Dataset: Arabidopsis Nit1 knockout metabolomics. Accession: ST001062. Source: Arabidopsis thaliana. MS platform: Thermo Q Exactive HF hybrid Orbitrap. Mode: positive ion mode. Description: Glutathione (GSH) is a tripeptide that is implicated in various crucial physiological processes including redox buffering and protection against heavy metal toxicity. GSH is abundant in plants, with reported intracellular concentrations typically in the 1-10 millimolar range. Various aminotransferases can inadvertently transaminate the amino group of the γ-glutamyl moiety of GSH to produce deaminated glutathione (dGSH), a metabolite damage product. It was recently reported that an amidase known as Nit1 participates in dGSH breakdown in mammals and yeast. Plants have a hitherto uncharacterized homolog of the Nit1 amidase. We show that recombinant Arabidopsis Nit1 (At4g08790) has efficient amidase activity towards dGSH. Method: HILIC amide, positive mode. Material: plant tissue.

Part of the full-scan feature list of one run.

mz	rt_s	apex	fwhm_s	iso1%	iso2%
225.196	62	1.3e6	2	10	-
211.170	62	1.1e6	3	-	-
432.238	62	9.0e5	3	-	-
279.156	62	3.2e6	3	14	10
170.100	62	2.5e6	2	-	-
122.097	62	1.0e6	17	-	-
239.128	62	3.5e6	2	18	-
256.154	62	2.4e6	2	14	-
404.240	62	1.6e6	2	-	-
214.180	63	5.3e6	2	11	-
102.128	63	3.9e6	6	-	-
453.174	63	3.5e6	1	-	-
160.076	63	2.8e6	2	-	-
259.108	63	2.3e6	2	15	-
265.140	63	1.8e6	2	-	-
156.084	63	1.8e6	1	-	-
439.158	63	1.6e6	1	-	-
593.276	63	1.2e6	2	-	-
258.039	63	1.2e6	2	-	-
146.060	63	9.4e5	2	-	-
166.144	63	7.7e6	2	10	-
183.102	63	4.8e6	2	10	-
218.139	63	3.3e6	2	-	-
89.060	63	2.5e6	4	-	-
243.995	63	2.3e6	2	-	-
176.071	63	1.3e6	2	-	-
200.165	64	3.3e6	2	-	-
166.123	64	1.5e6	2	-	-
169.061	64	1.4e6	2	-	-
123.117	64	1.1e6	2	-	-
323.953	64	8.9e5	2	-	-
172.097	64	1.5e6	2	-	-
142.123	64	1.2e6	2	-	-
240.082	65	4.2e6	2	-	-
247.184	65	3.1e6	2	-	-
224.108	65	2.9e6	2	11	-
138.128	65	2.7e6	2	-	-
251.186	65	3.7e6	2	-	-
193.051	65	3.3e6	2	-	-
118.065	65	2.1e6	18	-	-
237.109	65	1.9e6	2	-	-
133.068	65	1.8e6	2	-	-
230.007	65	1.4e6	2	-	-
369.080	66	3.1e6	2	-	-
214.033	66	1.1e6	3	-	-
242.175	66	8.8e5	2	-	-
135.102	66	1.7e6	2	-	-
205.097	66	1.4e6	2	-	-
178.690	66	1.1e6	2	-	-
177.385	66	1.1e6	2	-	-
200.018	66	5.5e6	2	-	-
118.069	66	4.9e6	2	-	-
215.992	66	4.7e6	2	-	-
98.060	66	3.0e6	3	-	-
223.093	66	2.7e6	3	-	-
182.027	66	2.4e6	2	-	-
115.037	66	2.4e6	2	-	-
226.067	66	2.0e6	2	-	-
195.062	66	1.2e6	2	-	-
63.998	66	1.2e6	2	-	-
130.065	67	2.8e6	2	-	-
160.076	67	1.3e6	2	-	-
115.034	67	1.2e6	2	-	-
89.042	67	1.1e6	2	-	-
92.037	67	1.1e6	6	-	-
371.092	67	9.8e5	2	-	-
217.090	67	9.1e5	2	-	-
124.112	67	9.0e5	2	-	-
607.292	67	4.6e6	2	41	-
172.133	67	2.6e6	3	-	-
102.128	68	3.6e6	2	-	-
144.982	68	2.3e6	4	-	-
105.037	68	1.7e6	3	-	-
118.032	68	1.5e6	2	-	-
373.054	68	1.0e6	2	-	-
180.069	68	5.6e6	2	6	-
144.048	68	2.1e6	4	-	-
258.011	68	1.9e6	2	-	-
111.117	68	1.7e6	2	-	-
80.050	69	3.8e6	2	-	-
230.212	69	2.9e6	2	-	-
159.113	69	2.5e6	2	-	-
131.053	69	3.1e6	2	-	-
103.058	69	1.2e6	2	-	-
158.118	69	9.7e5	3	-	-
193.144	69	3.6e6	2	10	-
184.133	69	3.5e6	2	-	-
128.107	69	1.3e6	2	-	-
117.102	69	1.3e6	2	-	-
210.170	69	1.0e6	2	-	-
260.059	69	9.0e5	2	-	-
138.113	70	6.3e6	2	5	-
116.071	70	3.0e6	3	6	-
103.075	70	2.5e6	2	-	-
89.060	70	2.0e6	2	-	-
188.128	70	1.3e6	5	9	-
293.045	70	1.0e6	2	-	-
216.196	70	7.0e6	2	13	-
244.191	70	1.5e6	2	-	-
177.095	70	1.2e6	3	-	-
